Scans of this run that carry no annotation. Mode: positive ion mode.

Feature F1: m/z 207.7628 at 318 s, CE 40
[68.1470 96] [69.3238 95] [124.4222 100] [127.2912 88] [166.0875 88] [177.4425 94]

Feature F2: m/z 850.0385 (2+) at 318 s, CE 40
[124.9997 32] [163.0146 19] [184.0730 100] [367.1946 16] [502.3283 31] [503.3348 8] [550.3314 25] [551.3334 12] [621.4933 16] [647.5059 9] [709.4257 16] [709.9283 17] [832.5765 11] [850.0357 35] [1148.7521 10] [1196.7573 10] [1287.3328 7] [1457.6022 7]

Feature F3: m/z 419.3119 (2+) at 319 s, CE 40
[71.0862 12] [81.0704 38] [84.0814 18] [96.5880 9] [99.0443 16] [102.0916 37] [115.0392 10] [123.1168 35] [145.0493 10] [149.0231 10] [159.0650 23] [202.1068 12] [216.1227 47] [283.2622 49] [312.2517 38] [340.3200 31] [419.3124 100] [540.4233 11]

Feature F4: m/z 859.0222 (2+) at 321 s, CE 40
[124.9998 34] [131.5058 4] [163.0146 20] [184.0729 74] [185.0762 7] [186.0768 5] [346.2267 4] [502.3272 62] [503.3344 10] [521.2304 9] [550.3269 100] [551.3309 19] [647.5054 13] [887.4849 16] [1167.7278 13] [1215.7272 9]

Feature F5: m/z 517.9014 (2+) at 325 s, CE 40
[81.0704 21] [84.0813 24] [95.0857 4] [102.0917 95] [123.1168 19] [128.1065 7] [145.0492 6] [202.1073 15] [284.1829 2] [311.2938 20] [368.3515 26] [369.3550 2] [517.9008 100] [585.3738 11] [851.6291 8] [852.6315 2]

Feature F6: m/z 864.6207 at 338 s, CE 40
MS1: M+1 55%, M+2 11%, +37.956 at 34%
[60.0816 4] [71.0736 3] [86.0969 29] [98.9845 4] [124.9997 19] [184.0730 100] [806.5599 9]

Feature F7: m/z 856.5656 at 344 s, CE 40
[60.0816 5] [71.0736 4] [86.0969 28] [98.9845 4] [124.9998 21] [184.0729 100]

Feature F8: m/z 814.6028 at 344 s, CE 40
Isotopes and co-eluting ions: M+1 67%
[60.0816 4] [67.0548 2] [71.0736 5] [79.0547 2] [81.0702 3] [86.0969 34] [91.0546 3] [98.9844 3] [104.1072 3] [124.9999 17] [146.9817 3] [184.0729 100] [631.4720 7] [755.4607 3] [756.5516 4]

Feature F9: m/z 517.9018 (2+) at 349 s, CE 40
[81.0705 14] [84.0813 23] [95.0857 3] [99.0442 3] [102.0916 23] [123.1168 17] [145.0493 11] [184.1691 8] [202.1071 21] [284.1837 7] [285.1815 3] [311.2933 22] [324.2166 3] [368.3512 22] [369.3550 3] [467.8580 9] [517.9012 100] [585.3740 6]

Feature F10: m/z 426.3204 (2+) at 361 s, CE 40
[68.7696 13] [68.7731 13] [81.0703 22] [84.0812 20] [88.1124 18] [102.0917 22] [123.1170 34] [124.1191 7] [140.1428 14] [145.0495 25] [184.1330 8] [202.1068 48] [311.2947 35] [326.2676 100] [326.7697 19] [368.3507 17] [378.6974 8] [426.3199 35]

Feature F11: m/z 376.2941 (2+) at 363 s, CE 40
[57.0707 7] [58.0658 9] [60.0814 6] [67.0549 6] [73.0291 37] [81.0704 26] [84.0812 17] [95.0857 6] [102.0917 27] [102.1281 5] [123.1168 43] [130.0862 97] [156.1017 6] [283.2622 41] [330.1894 7] [340.3202 33] [376.2941 100] [540.4261 18]

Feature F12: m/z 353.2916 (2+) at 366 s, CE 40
[57.0706 8] [58.0659 14] [62.0607 5] [69.0703 4] [81.0705 13] [84.0813 13] [95.0859 7] [102.0918 18] [109.1017 4] [123.1172 10] [140.1435 6] [145.0496 21] [202.1068 38] [283.2627 25] [312.2527 100] [312.7550 13] [340.3189 7] [613.1102 4]

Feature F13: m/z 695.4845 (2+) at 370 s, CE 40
[99.0443 12] [101.0235 8] [102.0916 43] [123.1166 20] [145.0492 63] [202.1069 100] [203.1108 9] [283.2624 42] [284.1856 6] [284.2654 7] [285.1826 5] [340.3201 42] [341.3222 8] [695.4844 100] [968.5576 5] [969.5655 6] [1106.7655 7] [1107.7740 7]

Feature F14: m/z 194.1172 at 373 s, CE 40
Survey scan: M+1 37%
[58.0660 19] [64.9557 3] [81.0023 3] [105.9754 3] [107.0496 14] [135.0439 81] [148.1116 4] [152.0715 3] [176.1070 6] [194.1172 100]

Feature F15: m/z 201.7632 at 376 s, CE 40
[51.1378 84] [64.0319 86] [123.7919 100] [176.1154 89] [184.5617 90]

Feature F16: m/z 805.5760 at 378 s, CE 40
[230.9992 98] [286.1898 100] [304.9574 94] [340.7048 97] [485.3710 99]

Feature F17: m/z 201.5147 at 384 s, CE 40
[50.3052 75] [56.9063 100] [70.4254 94] [76.7890 88] [78.8234 88] [80.4904 85] [146.0753 80]

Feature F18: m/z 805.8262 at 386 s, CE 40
[60.0816 2] [86.0970 12] [98.9845 2] [124.9998 8] [184.0731 100]

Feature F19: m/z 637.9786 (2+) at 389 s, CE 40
[88.3012 7] [102.0914 37] [123.1170 23] [124.5339 7] [140.1434 16] [145.0499 12] [169.1544 8] [202.1064 38] [311.2938 26] [312.7142 8] [368.3512 31] [436.6501 8] [495.3405 10] [591.0434 7] [637.9780 100] [717.1492 7] [889.1315 7] [1152.3695 8]

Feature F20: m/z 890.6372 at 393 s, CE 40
[71.0735 3] [86.0969 25] [98.9843 3] [124.9997 20] [184.0730 100] [832.5818 11]

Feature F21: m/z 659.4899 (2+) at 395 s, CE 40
[95.0860 5] [99.0443 2] [102.0916 80] [123.1167 16] [128.1070 4] [145.0491 8] [202.1066 16] [284.1833 5] [311.2929 19] [312.2976 2] [368.3512 26] [369.3544 3] [375.7657 2] [508.8960 2] [659.4910 100] [868.5582 5] [1134.8141 5] [1135.8030 3]

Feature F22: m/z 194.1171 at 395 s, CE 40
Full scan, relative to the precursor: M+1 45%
[58.0659 26] [107.0493 11] [109.0885 4] [135.0439 78] [139.0853 4] [148.1119 6] [152.0705 8] [176.1071 6] [194.1172 100]

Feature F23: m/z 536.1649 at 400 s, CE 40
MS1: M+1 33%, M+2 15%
[73.0475 30] [91.0578 36] [149.0445 30] [167.0551 27] [223.0633 5] [225.0422 9] [239.0944 9] [265.0176 3] [266.9991 13] [281.0504 22] [283.0292 20] [285.0093 2] [299.0609 100] [326.9640 2] [344.9751 21] [359.0247 8] [415.0345 16] [503.1079 12]

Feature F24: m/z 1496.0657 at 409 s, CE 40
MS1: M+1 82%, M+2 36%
[124.9998 22] [184.0730 100] [732.5532 39]

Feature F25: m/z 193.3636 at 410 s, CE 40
[65.3270 93] [65.7055 95] [66.0370 92] [66.7615 80] [88.7985 95] [106.9689 88] [132.5100 100] [139.3104 89]

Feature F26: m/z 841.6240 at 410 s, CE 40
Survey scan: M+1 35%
[60.0815 3] [67.0548 4] [71.0735 3] [79.0547 3] [81.0704 2] [86.0969 30] [87.1003 4] [91.0545 5] [93.0704 2] [95.0857 3] [98.9845 4] [105.0699 2] [124.9998 23] [184.0730 100] [185.0763 13] [652.5374 20] [783.5673 10]

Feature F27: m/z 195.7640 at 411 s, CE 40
[59.0529 100] [134.0904 85] [136.0758 85]

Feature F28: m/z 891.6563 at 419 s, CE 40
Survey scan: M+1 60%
[67.0549 4] [79.0549 4] [81.0704 3] [91.0547 5] [93.0702 4] [102.1280 100] [184.0732 2] [649.5185 42]

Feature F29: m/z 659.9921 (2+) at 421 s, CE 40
[95.0858 4] [96.5802 5] [102.0917 22] [123.1167 17] [145.0495 8] [166.1595 4] [184.1697 11] [202.1073 22] [284.1856 7] [285.1826 7] [311.2932 21] [312.2975 6] [314.2777 4] [368.3514 23] [369.3549 8] [508.8952 6] [509.3969 6] [659.9927 100]

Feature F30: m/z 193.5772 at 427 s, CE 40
[58.0659 34] [100.9682 20] [129.0160 21] [135.0440 100] [155.1656 24]

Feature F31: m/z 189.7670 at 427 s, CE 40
[66.4763 72] [70.4212 100] [79.1927 81] [91.2509 79] [104.7572 80] [120.2488 74] [129.2786 70] [138.1718 79] [143.9412 72] [147.5585 69]

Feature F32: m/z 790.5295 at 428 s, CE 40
[60.0816 5] [71.0736 3] [86.0969 26] [98.9845 4] [124.9998 17] [184.0730 100] [649.5179 4]

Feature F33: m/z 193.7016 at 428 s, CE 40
[58.0660 42] [107.0495 18] [135.0437 100]

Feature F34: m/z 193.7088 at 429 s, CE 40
[58.0659 28] [107.9251 11] [135.0437 100] [160.8271 14]

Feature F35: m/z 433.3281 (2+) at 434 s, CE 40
[67.0550 13] [81.0704 53] [84.0813 35] [99.0444 23] [102.0918 47] [114.1868 11] [123.1168 55] [145.0495 20] [159.0653 37] [202.1068 27] [216.1235 42] [311.2931 55] [326.2677 73] [326.7722 18] [368.3528 50] [369.5371 11] [433.3287 100] [594.8287 13]

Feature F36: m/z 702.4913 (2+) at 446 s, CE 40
[99.0443 9] [102.0916 22] [115.0391 5] [123.1167 16] [145.0492 9] [159.0649 8] [184.0725 5] [202.1065 16] [216.1225 17] [283.2626 21] [284.1856 4] [285.1803 8] [298.1995 4] [340.3201 20] [453.8419 4] [595.4332 6] [702.4911 100] [982.5736 3]

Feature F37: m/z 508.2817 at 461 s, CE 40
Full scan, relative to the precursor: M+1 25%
[61.9664 22] [75.0446 23] [88.1124 46] [91.0548 37] [93.0701 31] [98.9844 51] [113.8764 27] [155.0106 40] [279.0486 30] [311.2374 41] [348.0439 27] [508.2802 100]

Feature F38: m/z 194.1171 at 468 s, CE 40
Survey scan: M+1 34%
[58.0660 20] [107.0495 19] [113.0632 3] [133.0643 4] [135.0439 86] [148.1114 4] [149.0602 5] [152.0704 4] [176.1066 3] [194.1172 100]

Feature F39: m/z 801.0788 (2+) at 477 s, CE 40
[123.1160 11] [124.9999 15] [127.0040 5] [145.0490 5] [152.3147 3] [164.0077 4] [184.0732 72] [185.0767 21] [186.0776 22] [187.0801 5] [193.8353 3] [200.6213 3] [202.1071 17] [311.2939 17] [368.3498 12] [659.5037 4] [757.4759 4] [801.0780 100]

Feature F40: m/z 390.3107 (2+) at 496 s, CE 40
[58.0659 12] [73.0291 40] [81.0703 34] [84.0812 25] [88.1124 11] [95.0856 11] [102.0917 33] [102.1281 7] [123.1169 41] [130.0862 100] [311.2934 42] [330.1902 10] [337.5240 7] [368.3525 33] [390.3099 90] [437.5234 7] [525.0035 7] [568.4539 25]

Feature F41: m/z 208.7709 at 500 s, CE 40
[69.9414 100] [162.8101 95] [197.7860 94]

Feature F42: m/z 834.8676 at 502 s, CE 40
[60.0816 5] [71.0736 4] [86.0970 29] [98.9846 5] [124.9999 21] [184.0731 100]

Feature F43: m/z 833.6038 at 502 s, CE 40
[86.9912 40] [184.0732 100] [233.7655 42] [401.2051 44] [404.3936 42] [672.7166 51]

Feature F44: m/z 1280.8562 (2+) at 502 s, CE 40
[184.0733 38] [185.0768 4] [196.0410 4] [198.0885 6] [215.6279 4] [217.9389 5] [220.0103 4] [506.3597 14] [550.3279 28] [551.3339 8] [580.4223 4] [1018.3546 4] [1116.2377 5] [1138.2198 8] [1138.7305 8] [1280.8589 100] [1454.8351 5] [2010.3997 9]

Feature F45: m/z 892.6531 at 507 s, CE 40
[71.0736 3] [86.0969 29] [98.9844 4] [104.1071 3] [124.9998 20] [184.0730 100] [834.5955 14]

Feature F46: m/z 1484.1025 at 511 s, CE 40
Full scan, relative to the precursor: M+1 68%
[124.9998 22] [184.0730 100] [734.5685 39]

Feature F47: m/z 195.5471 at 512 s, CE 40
[67.0547 45] [89.0603 100] [133.0857 50] [133.8597 38] [137.0960 37] [152.9706 39]

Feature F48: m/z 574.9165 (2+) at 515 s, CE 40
[81.0704 37] [84.0812 35] [95.0859 9] [99.0445 23] [102.0916 48] [115.0392 8] [123.1167 33] [145.0491 17] [159.0652 20] [202.1075 30] [216.1228 25] [311.2933 38] [368.3505 32] [467.8558 18] [493.6252 8] [574.9167 100] [699.4037 12] [851.6105 8]

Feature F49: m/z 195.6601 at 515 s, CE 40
[59.0500 80] [73.8774 86] [105.1292 93] [136.0759 100]

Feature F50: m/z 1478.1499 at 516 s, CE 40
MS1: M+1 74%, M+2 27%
[124.9999 22] [184.0731 100] [734.5703 13] [744.5890 23] [1478.1495 15]

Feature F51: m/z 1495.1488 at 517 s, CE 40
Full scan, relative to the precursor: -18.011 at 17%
[104.1073 3] [124.9998 23] [184.0730 100] [185.0765 6] [734.5688 11] [735.5721 10] [760.5841 10] [761.5866 11] [1495.1483 25]

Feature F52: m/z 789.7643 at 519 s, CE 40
[60.0815 4] [71.0735 3] [86.0969 30] [98.9843 4] [124.9997 19] [184.0730 100] [185.0766 3] [604.5374 5] [789.7679 3]

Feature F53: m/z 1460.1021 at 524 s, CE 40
[124.9998 23] [184.0730 100] [760.5836 41]

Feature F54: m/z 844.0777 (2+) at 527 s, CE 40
[123.1168 34] [124.9991 18] [145.0486 18] [159.0642 14] [166.1577 7] [184.0730 100] [202.1069 42] [216.1227 36] [283.2628 40] [285.1801 14] [324.2149 7] [340.3201 40] [341.3226 6] [623.5018 6] [636.4738 7] [737.5229 7] [844.0736 93] [1390.9523 8]

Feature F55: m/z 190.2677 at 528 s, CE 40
[79.9140 83] [101.0597 100] [140.1703 81]

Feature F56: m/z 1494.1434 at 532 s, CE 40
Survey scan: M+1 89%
[104.1073 2] [124.9998 21] [184.0730 100] [734.5687 20] [760.5836 21] [1494.1440 24]

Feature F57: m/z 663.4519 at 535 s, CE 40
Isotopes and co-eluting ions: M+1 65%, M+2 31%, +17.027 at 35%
[57.0708 40] [85.1035 4] [91.0548 6] [147.1170 8] [251.0464 13] [275.6961 4] [327.0773 100] [351.0370 4] [356.2078 4] [383.1396 70] [439.2021 66] [495.2641 54] [551.3276 64] [607.3896 50] [663.4553 11]

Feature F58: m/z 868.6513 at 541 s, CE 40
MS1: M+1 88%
[71.0736 4] [86.0969 29] [98.9843 3] [124.9998 20] [184.0730 100] [810.5989 11]

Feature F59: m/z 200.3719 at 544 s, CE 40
[74.0970 92] [86.0869 100] [164.9573 99] [170.9373 96]

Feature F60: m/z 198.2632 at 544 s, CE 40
[64.3996 76] [72.4457 77] [93.5169 91] [121.1004 80] [123.0809 100] [176.3200 83] [179.4429 75]

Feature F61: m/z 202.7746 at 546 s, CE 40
[83.0039 90] [84.2155 87] [93.8748 83] [111.5721 93] [153.7616 99] [173.7101 90] [175.7683 89] [200.2842 100]

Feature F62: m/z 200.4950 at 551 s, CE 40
[50.9590 82] [153.8522 92] [174.9801 100]

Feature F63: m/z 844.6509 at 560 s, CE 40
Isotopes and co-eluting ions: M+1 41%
[60.0816 4] [71.0736 4] [86.0969 26] [98.9848 3] [124.9998 18] [184.0730 100] [786.5997 8]

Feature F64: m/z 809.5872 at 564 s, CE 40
[60.0816 5] [67.0551 4] [71.0736 5] [81.0704 3] [86.0969 36] [87.1002 3] [95.0858 3] [98.9844 4] [104.1072 2] [124.9998 22] [146.9814 13] [184.0729 100] [185.0764 5] [626.5192 7] [750.5107 7] [809.5818 7]

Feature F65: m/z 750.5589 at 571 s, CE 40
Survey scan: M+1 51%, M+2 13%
[88.1125 100]

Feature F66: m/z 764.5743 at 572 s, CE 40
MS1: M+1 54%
[60.0816 8] [102.1280 100]

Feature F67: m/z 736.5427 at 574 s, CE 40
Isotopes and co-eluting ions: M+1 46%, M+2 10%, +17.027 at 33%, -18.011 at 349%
[57.0708 3] [74.0971 100] [86.0969 3] [124.9998 2] [184.0730 10] [185.0768 3] [327.0775 3] [439.2029 3] [495.2643 2] [663.4533 2]

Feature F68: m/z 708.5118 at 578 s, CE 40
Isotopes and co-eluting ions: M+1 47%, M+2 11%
[57.0707 35] [91.0547 4] [147.1165 4] [233.0363 3] [251.0463 14] [327.0771 100] [383.1396 53] [439.2017 91] [495.2639 80] [551.3279 29] [607.3904 72] [663.4529 71]

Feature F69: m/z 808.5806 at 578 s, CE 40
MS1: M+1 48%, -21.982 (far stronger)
[57.0707 11] [67.0550 23] [69.0706 7] [71.0736 17] [71.0863 7] [79.0547 7] [81.0705 23] [86.0969 92] [95.0859 19] [109.1013 8] [124.9998 22] [146.9815 81] [184.0730 100] [185.0764 8] [603.5344 9] [625.5157 59] [749.5076 48] [808.5789 53]

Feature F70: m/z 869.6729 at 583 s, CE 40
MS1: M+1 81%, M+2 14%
[67.0549 3] [81.0704 2] [91.0547 4] [95.0859 4] [102.1280 100] [105.0704 3] [184.0731 6] [341.3046 6] [627.5343 37]

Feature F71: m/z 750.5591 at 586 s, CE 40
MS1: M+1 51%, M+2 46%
[86.0970 2] [88.1126 100] [184.0730 7] [185.0766 2] [387.2892 3]

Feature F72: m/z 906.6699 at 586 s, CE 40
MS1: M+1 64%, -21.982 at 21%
[71.0736 3] [86.0969 31] [98.9844 4] [124.9998 19] [184.0730 100] [848.6107 12]

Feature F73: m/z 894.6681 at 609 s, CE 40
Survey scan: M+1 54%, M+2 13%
[71.0736 3] [86.0969 27] [98.9846 4] [104.1074 2] [124.9998 19] [184.0730 100] [836.6143 12]

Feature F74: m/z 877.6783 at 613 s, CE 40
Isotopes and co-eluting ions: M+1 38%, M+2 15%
[67.0549 3] [79.0549 3] [81.0704 4] [86.0967 4] [91.0545 2] [93.0702 3] [102.1280 100] [184.0728 9] [385.2722 25] [392.2921 7] [635.5346 3]

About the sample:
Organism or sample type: Mus musculus
Acquired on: Thermo Q Exactive Plus Orbitrap
Treatment: transverse aortic constriction
Material: heart
Time: 3 days post-surgery
Method: positive ion mode, reversed phase C18
Genotype: Fgf21 floxed control (wild type)
Sample: sample source: Heart
Data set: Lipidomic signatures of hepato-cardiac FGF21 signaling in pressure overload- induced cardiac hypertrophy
